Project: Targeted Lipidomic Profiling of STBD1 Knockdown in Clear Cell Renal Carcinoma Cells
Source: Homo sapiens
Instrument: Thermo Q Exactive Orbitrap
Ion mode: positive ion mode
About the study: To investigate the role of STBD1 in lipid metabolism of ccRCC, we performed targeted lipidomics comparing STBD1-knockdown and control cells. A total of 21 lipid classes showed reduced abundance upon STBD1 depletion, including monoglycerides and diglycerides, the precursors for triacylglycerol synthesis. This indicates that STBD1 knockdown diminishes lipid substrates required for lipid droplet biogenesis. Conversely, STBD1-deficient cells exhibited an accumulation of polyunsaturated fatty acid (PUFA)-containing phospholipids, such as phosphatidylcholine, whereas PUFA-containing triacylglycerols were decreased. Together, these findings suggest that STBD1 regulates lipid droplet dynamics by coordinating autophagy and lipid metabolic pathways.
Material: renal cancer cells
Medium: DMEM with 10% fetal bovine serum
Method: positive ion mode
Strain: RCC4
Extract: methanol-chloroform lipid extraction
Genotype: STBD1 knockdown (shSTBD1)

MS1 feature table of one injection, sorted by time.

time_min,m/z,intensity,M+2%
17.52,941.8514,6.8e5,-
17.52,1020.9883,2.3e5,-
17.52,607.6026,8.2e4,-
17.52,881.8743,7.7e4,-
17.52,503.3203,4.7e4,-
17.52,234.2214,4.1e4,-
17.55,1002.9432,6.9e5,-
17.55,620.6133,5.7e5,-
17.55,1028.9589,1.8e5,-
17.55,1007.8988,1.2e5,-
17.55,1092.9905,9.2e4,-
17.55,562.4029,2.8e4,-
17.58,981.8832,1.6e5,-
17.58,1066.9741,1.1e5,-
17.58,760.8279,8.1e4,-
17.60,647.6342,6.9e5,-
17.60,946.9173,5.4e5,-
17.60,950.9119,5.3e5,20
17.60,565.5561,4.2e5,-
17.60,537.5245,3.0e5,-
17.60,630.6427,1.8e5,-
17.60,563.5405,1.4e5,-
17.60,591.5717,1.1e5,-
17.60,972.9327,1.1e5,-
17.60,619.6033,9.2e4,-
17.60,279.1592,5.6e4,-
17.60,686.1969,4.8e4,-
17.60,557.4461,3.1e4,-
17.60,291.1955,2.4e4,-
17.63,621.6182,5.8e5,-
17.63,1281.0536,2.8e5,-
17.63,593.5873,1.9e5,-
17.63,608.6708,9.3e4,-
17.63,1068.9888,9.1e4,-
17.63,607.5668,7.2e4,-
17.63,367.3360,4.4e4,-
17.63,680.4812,4.0e4,-
17.63,624.6295,3.3e4,-
17.63,281.1385,2.4e4,-
17.66,1021.9142,4.8e5,-
17.66,1075.0368,3.7e5,-
17.66,765.5782,2.5e5,-
17.66,1061.0203,2.3e5,38
17.66,1101.0529,1.8e5,-
17.66,526.4320,1.7e5,-
17.66,689.6447,1.4e5,-
17.66,1087.0368,1.2e5,-
17.66,580.5390,8.5e4,-
17.66,1095.0018,3.5e4,-
17.66,512.5046,3.0e4,-
17.66,310.3104,2.8e4,-
17.66,327.2895,2.6e4,-
17.68,1049.0208,2.5e5,-
17.68,691.6602,2.3e5,-
17.68,1035.0035,1.5e5,-
17.68,1032.9875,1.5e5,-
17.68,934.9173,1.3e5,-
17.68,664.6323,7.1e4,-
17.68,712.2028,4.2e4,-
17.68,255.1591,2.4e4,-
17.71,890.8909,2.4e5,-
17.71,1030.9747,1.8e5,-
17.71,1057.9921,4.1e4,-
17.71,908.9022,3.8e4,-
17.71,654.6775,3.5e4,-
17.74,1004.9592,3.9e5,34
17.74,578.6302,2.3e5,-
17.74,1156.2532,1.1e5,-
17.76,675.6659,4.7e5,-
17.76,978.9435,3.1e5,-
17.76,974.9491,2.6e5,-
17.76,565.5562,2.1e5,-
17.76,563.5408,9.3e4,-
17.79,649.6503,3.2e5,-
17.79,537.5248,1.9e5,-
17.79,1071.0062,1.7e5,-
17.79,1097.0212,3.5e4,-
17.79,627.6494,3.5e4,-
17.82,1044.9906,7.0e5,33
17.82,1023.9297,2.2e5,-
17.82,1025.9358,5.4e4,-
17.82,622.6868,4.9e4,-
17.82,1089.0522,4.7e4,-
17.82,711.7010,2.5e4,-
17.84,1063.0356,5.8e4,-
17.87,383.3674,1.2e5,-
17.87,585.6381,5.6e4,-
17.90,1032.9896,7.9e4,-
17.90,636.7028,4.2e4,-
17.93,976.9646,4.2e5,-
17.93,565.5563,1.6e5,-
17.93,593.1480,7.7e4,-
17.93,381.3520,2.4e4,-
17.96,1073.0223,2.4e5,-
17.96,537.5248,1.2e5,-
17.96,650.7184,6.1e4,-
17.98,1020.9905,3.6e5,-
17.98,1047.0064,3.4e5,-
18.01,599.6355,1.9e5,-
18.01,1198.2641,9.4e4,-
18.04,700.5226,2.0e5,-
18.04,488.3953,3.6e4,-
18.04,607.1447,3.4e4,-
18.07,1101.0535,1.3e5,-
18.07,664.7335,3.9e4,-
18.09,978.9803,2.0e5,-
18.09,1075.0373,1.9e5,-
18.09,705.7133,1.3e5,-
18.12,1049.0171,1.2e5,-
18.12,692.7657,4.6e4,-
18.15,678.7498,5.5e4,-
18.23,1103.0687,9.2e4,-
18.23,660.6778,2.9e4,-
18.26,1077.0534,7.7e4,-
18.32,591.6381,3.4e5,-
18.32,1182.2690,1.5e5,-
18.32,720.7968,4.1e4,-
18.43,1198.2593,5.6e4,-
18.43,599.6322,4.7e4,-
18.51,592.6270,7.8e4,-
18.57,1084.1836,8.7e4,-
18.71,254.8237,5.2e4,-
18.79,283.8398,3.4e4,-
18.87,258.8179,3.3e4,-
18.92,241.2219,3.0e4,-
18.95,256.8207,6.4e4,-
19.45,718.7681,1.4e5,-
19.45,1436.5295,1.0e5,42
19.53,353.2666,8.1e4,-
19.75,281.8428,3.5e4,-
19.81,381.2978,1.3e5,-
19.84,428.3852,3.6e4,-
19.97,382.3014,3.0e4,-
19.97,392.7958,2.4e4,-
20.00,206.8940,4.6e4,-
20.03,264.8525,2.6e4,-
20.14,658.5107,5.4e4,-
20.19,228.1051,1.9e5,-
20.22,217.0448,2.4e4,-
20.25,400.8276,3.4e4,-
20.25,266.8496,2.7e4,-
20.27,685.4364,3.8e4,-
20.27,262.2530,2.7e4,-
20.27,225.2092,2.7e4,-
20.30,413.2665,5.4e4,-
20.30,402.8247,3.3e4,-
20.33,294.9518,4.5e5,-
20.33,250.9878,1.9e5,-
20.36,338.0926,3.5e5,-
20.36,272.9697,1.4e5,-
20.36,239.2249,9.2e4,-
20.39,425.1976,2.4e5,-
20.39,459.2494,4.6e4,-
20.39,442.4009,3.8e4,-
20.39,324.0770,3.5e4,-
20.39,277.9101,3.4e4,-
20.39,410.1616,3.3e4,-
20.39,208.8910,3.3e4,-
20.39,335.9783,3.1e4,-
20.41,473.2653,1.9e5,-
20.41,469.2243,4.3e4,-
20.41,265.0035,3.7e4,-
20.41,309.0408,3.5e4,-
20.41,467.2450,2.9e4,-
20.41,350.2668,2.5e4,-
20.44,216.9228,2.1e5,-
20.44,437.1939,1.2e5,-
20.44,304.3000,3.6e4,-
20.44,345.8976,3.5e4,-
20.44,342.8689,3.4e4,-
20.44,339.0966,2.6e4,-
20.47,410.8564,7.2e4,-
20.47,365.1056,7.1e4,-
20.47,218.9198,6.7e4,-
20.47,243.9417,4.7e4,-
20.47,455.2084,4.5e4,-
20.47,256.2999,4.1e4,-
20.47,261.1310,4.1e4,-
20.47,412.8535,4.0e4,-
20.47,546.8318,3.7e4,-
20.47,232.1156,3.6e4,-
20.47,682.8062,3.3e4,-
20.47,437.8755,2.8e4,-
20.49,987.0431,5.1e5,25
20.49,420.8851,1.8e5,-
20.49,732.7449,1.8e5,-
20.49,352.8976,1.4e5,-
20.49,556.8603,1.2e5,-
20.49,488.8727,1.0e5,-
20.49,295.9566,7.0e4,-
20.49,465.4528,5.8e4,-
20.49,310.0086,5.5e4,-
20.49,378.9002,5.2e4,-
20.49,447.9043,4.6e4,-
20.49,750.7929,4.6e4,-
20.49,354.8945,4.2e4,-
20.49,626.8454,4.1e4,-
20.49,558.8575,4.0e4,-
20.49,305.1571,3.7e4,-
20.49,777.8125,3.6e4,-
